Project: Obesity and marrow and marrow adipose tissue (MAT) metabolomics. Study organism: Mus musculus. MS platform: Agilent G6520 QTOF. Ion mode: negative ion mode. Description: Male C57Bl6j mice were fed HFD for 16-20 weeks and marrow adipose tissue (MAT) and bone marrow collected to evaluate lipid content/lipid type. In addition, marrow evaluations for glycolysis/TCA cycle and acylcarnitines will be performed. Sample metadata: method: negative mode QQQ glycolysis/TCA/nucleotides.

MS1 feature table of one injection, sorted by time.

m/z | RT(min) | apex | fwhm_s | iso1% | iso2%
183.963 | 5.13 | 1.3e3 | 34 | - | -
132.084 | 5.13 | 1.0e3 | 21 | - | -
125.008 | 5.16 | 1.3e3 | 5 | - | -
109.040 | 5.16 | 8.1e2 | 37 | - | -
465.294 | 5.18 | 8.7e2 | 9 | - | -
274.052 | 5.19 | 1.1e3 | 80 | - | -
329.090 | 5.19 | 8.0e2 | 8 | - | -
371.072 | 5.21 | 1.1e3 | 18 | - | -
216.037 | 5.21 | 9.8e2 | 16 | - | -
450.311 | 5.23 | 9.7e2 | 11 | - | -
325.024 | 5.24 | 1.0e3 | 12 | - | -
181.966 | 5.26 | 2.6e3 | 62 | - | -
313.114 | 5.26 | 2.3e3 | 19 | 16 | -
350.017 | 5.26 | 1.4e3 | 23 | - | -
240.021 | 5.26 | 7.9e2 | 26 | - | -
147.066 | 5.28 | 1.2e3 | 26 | - | -
431.027 | 5.28 | 9.8e2 | 18 | - | -
249.035 | 5.29 | 2.8e3 | 11 | - | -
232.047 | 5.29 | 2.0e3 | 50 | - | -
429.030 | 5.33 | 1.1e3 | 24 | - | -
125.011 | 5.33 | 1.1e3 | 6 | - | -
248.046 | 5.33 | 1.0e3 | 27 | - | -
167.043 | 5.34 | 1.6e3 | 36 | - | -
262.977 | 5.34 | 1.5e3 | 36 | - | -
486.989 | 5.34 | 1.0e3 | 20 | - | -
488.986 | 5.36 | 9.5e2 | 21 | - | -
204.025 | 5.36 | 9.1e2 | 23 | - | -
260.979 | 5.37 | 2.4e3 | 39 | - | -
320.936 | 5.37 | 1.7e3 | 36 | - | -
126.005 | 5.37 | 1.0e3 | 13 | - | -
546.945 | 5.41 | 1.9e3 | 19 | - | -
125.001 | 5.41 | 9.5e2 | 8 | - | -
318.938 | 5.42 | 1.8e3 | 39 | - | -
544.949 | 5.42 | 1.1e3 | 21 | - | -
357.839 | 5.42 | 1.0e3 | 40 | - | -
666.359 | 5.42 | 9.5e2 | 30 | 49 | -
548.945 | 5.42 | 8.6e2 | 16 | - | -
355.840 | 5.42 | 8.1e2 | 10 | - | -
376.897 | 5.44 | 1.9e3 | 37 | - | -
438.851 | 5.44 | 1.7e3 | 95 | - | -
